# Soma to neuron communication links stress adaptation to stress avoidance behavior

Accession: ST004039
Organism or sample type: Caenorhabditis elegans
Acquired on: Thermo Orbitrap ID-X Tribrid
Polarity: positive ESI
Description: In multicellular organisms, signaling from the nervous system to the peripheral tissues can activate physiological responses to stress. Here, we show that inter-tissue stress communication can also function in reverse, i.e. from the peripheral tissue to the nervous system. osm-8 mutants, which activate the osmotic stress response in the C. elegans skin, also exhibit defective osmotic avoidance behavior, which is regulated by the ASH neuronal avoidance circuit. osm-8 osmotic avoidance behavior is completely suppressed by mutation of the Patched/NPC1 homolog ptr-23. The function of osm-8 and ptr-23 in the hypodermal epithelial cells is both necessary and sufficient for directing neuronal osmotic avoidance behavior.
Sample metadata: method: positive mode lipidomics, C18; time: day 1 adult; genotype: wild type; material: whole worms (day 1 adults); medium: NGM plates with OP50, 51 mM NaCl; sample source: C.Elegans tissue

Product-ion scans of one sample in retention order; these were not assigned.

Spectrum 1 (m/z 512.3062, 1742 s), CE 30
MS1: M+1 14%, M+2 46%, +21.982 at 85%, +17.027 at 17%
'61.9808': 699
'88.1118': 1000
'163.9378': 635
'249.9812': 621

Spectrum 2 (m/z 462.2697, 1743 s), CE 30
'88.1118': 702
'99.0433': 840
'102.1275': 707
'115.0751': 1000
'123.0799': 682
'192.2366': 566
'296.7275': 536

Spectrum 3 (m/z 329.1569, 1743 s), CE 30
'51.1933': 861
'58.3344': 980
'67.4266': 887
'237.4243': 976
'286.1143': 977
'300.5829': 1000

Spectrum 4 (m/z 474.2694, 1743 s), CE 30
'63.4188': 680
'66.4446': 652
'76.8488': 717
'87.3696': 788
'88.1118': 1000
'88.2300': 827
'176.2161': 797
'325.7233': 940

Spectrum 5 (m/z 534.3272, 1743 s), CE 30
'59.0604': 1000
'99.0445': 924
'105.9892': 906
'123.0820': 923
'390.6553': 896

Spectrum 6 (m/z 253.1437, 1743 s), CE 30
'98.8511': 946
'109.0638': 913
'123.0816': 852
'163.8974': 1000

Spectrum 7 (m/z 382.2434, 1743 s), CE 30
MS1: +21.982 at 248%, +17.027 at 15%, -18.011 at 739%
'62.0514': 891
'66.0872': 864
'94.8827': 1000
'111.0535': 944
'295.9629': 823

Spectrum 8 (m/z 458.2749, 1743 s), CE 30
'86.0054': 446
'88.1120': 1000
'102.1273': 526
'125.0184': 552
'191.1096': 457
'236.9977': 443
'375.8431': 504

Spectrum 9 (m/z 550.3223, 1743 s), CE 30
'74.0974': 792
'99.0442': 1000
'353.7780': 803
'385.0621': 825

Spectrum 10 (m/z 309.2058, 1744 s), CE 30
'50.9768': 708
'65.9957': 715
'67.9548': 728
'123.0801': 1000
'272.1638': 888

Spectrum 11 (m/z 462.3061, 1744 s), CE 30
'60.0451': 441
'72.9207': 503
'88.1117': 1000
'95.0859': 528
'102.1280': 659
'113.0599': 505
'319.7411': 469

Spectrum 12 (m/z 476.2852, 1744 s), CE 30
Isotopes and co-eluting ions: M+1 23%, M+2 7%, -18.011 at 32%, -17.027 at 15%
'64.9075': 569
'83.0108': 572
'88.1123': 1000
'102.1276': 602
'109.1024': 592
'165.0081': 551
'273.0713': 600

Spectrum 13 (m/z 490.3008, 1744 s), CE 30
'59.0603': 474
'72.9446': 324
'86.9148': 337
'88.1119': 1000
'97.0644': 446

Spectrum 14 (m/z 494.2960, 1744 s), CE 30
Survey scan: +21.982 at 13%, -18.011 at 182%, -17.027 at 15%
'59.0604': 1000
'83.0856': 632
'97.0648': 769
'99.0445': 735
'113.0597': 655
'123.0802': 864

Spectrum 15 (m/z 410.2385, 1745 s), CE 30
'97.0642': 1000
'115.0757': 747
'271.2924': 767
'330.8326': 683

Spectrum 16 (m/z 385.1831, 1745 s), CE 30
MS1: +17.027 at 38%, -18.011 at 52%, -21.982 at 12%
'62.0178': 717
'88.1116': 1000
'97.0647': 699
'109.0649': 889
'123.0411': 883

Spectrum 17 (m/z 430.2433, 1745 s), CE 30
'52.9051': 332
'88.1119': 1000
'107.9424': 300
'124.8393': 293
'244.7883': 329
'280.1417': 344
'349.8387': 334

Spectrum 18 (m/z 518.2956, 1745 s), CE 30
'57.0299': 885
'99.0439': 959
'102.1279': 996
'123.0800': 889
'168.9090': 1000

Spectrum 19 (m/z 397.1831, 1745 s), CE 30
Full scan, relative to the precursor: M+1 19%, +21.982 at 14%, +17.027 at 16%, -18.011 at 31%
'147.1054': 866
'203.8282': 935
'209.0817': 1000
'338.9766': 848

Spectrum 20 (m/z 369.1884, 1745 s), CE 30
'94.0420': 781
'123.8321': 1000
'129.9990': 854
'234.9319': 819

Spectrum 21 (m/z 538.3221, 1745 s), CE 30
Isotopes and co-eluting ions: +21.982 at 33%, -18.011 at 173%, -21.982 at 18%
'60.9843': 847
'68.9510': 836
'78.9724': 753
'88.1118': 908
'91.0876': 768
'91.9352': 772
'97.0647': 855
'106.0081': 968
'107.0288': 771
'123.0807': 914
'138.8738': 748
'171.0555': 787
'172.9182': 748
'175.0118': 780
'183.1847': 861
'184.2219': 831
'208.0392': 751
'218.9742': 841
'228.2800': 954
'235.2032': 826
'244.8758': 849
'254.8604': 836
'264.8711': 813
'272.7952': 1000
'299.3540': 779
'306.6793': 760
'320.1532': 834
'375.0830': 838
'404.1135': 792
'413.9630': 774
'458.0662': 836
'468.3909': 988
'481.3249': 793
'496.0758': 787
'521.5241': 792
'522.1406': 750

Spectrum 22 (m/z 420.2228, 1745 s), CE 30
'88.1120': 843
'99.0443': 1000
'186.0568': 756
'200.9125': 689
'336.0887': 732
'337.7513': 837
'417.4753': 743

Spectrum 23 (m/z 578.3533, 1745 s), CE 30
'69.8853': 899
'88.1118': 998
'313.7560': 1000
'480.4855': 975

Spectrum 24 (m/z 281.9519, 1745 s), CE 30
'52.5996': 231
'52.7080': 259
'62.4516': 327
'104.9923': 1000
'188.6348': 243
'220.0518': 239
'242.5320': 271

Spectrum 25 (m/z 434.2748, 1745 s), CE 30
'72.0111': 339
'74.0963': 845
'88.1123': 1000
'95.9617': 337
'97.0645': 315
'99.0441': 453
'113.0597': 325
'123.0806': 365
'196.7917': 313

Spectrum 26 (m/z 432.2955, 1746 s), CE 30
'65.9738': 251
'74.0963': 286
'78.0914': 222
'88.1118': 1000

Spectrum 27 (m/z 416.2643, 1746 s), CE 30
'59.0606': 325
'84.0078': 311
'88.1118': 1000
'91.0800': 330
'105.9309': 336
'116.1196': 322
'260.1242': 311

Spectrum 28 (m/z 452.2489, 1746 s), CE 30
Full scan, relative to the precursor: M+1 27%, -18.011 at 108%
'50.7732': 1000
'52.1055': 813
'74.2398': 886
'76.8558': 857

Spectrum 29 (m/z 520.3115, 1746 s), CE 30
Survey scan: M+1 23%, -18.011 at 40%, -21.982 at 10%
'59.0605': 641
'88.1120': 1000
'97.0647': 580
'139.9340': 505
'288.1635': 591

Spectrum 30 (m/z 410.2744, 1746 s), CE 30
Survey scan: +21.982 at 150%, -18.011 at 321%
'52.2334': 886
'120.1688': 1000
'333.9613': 883
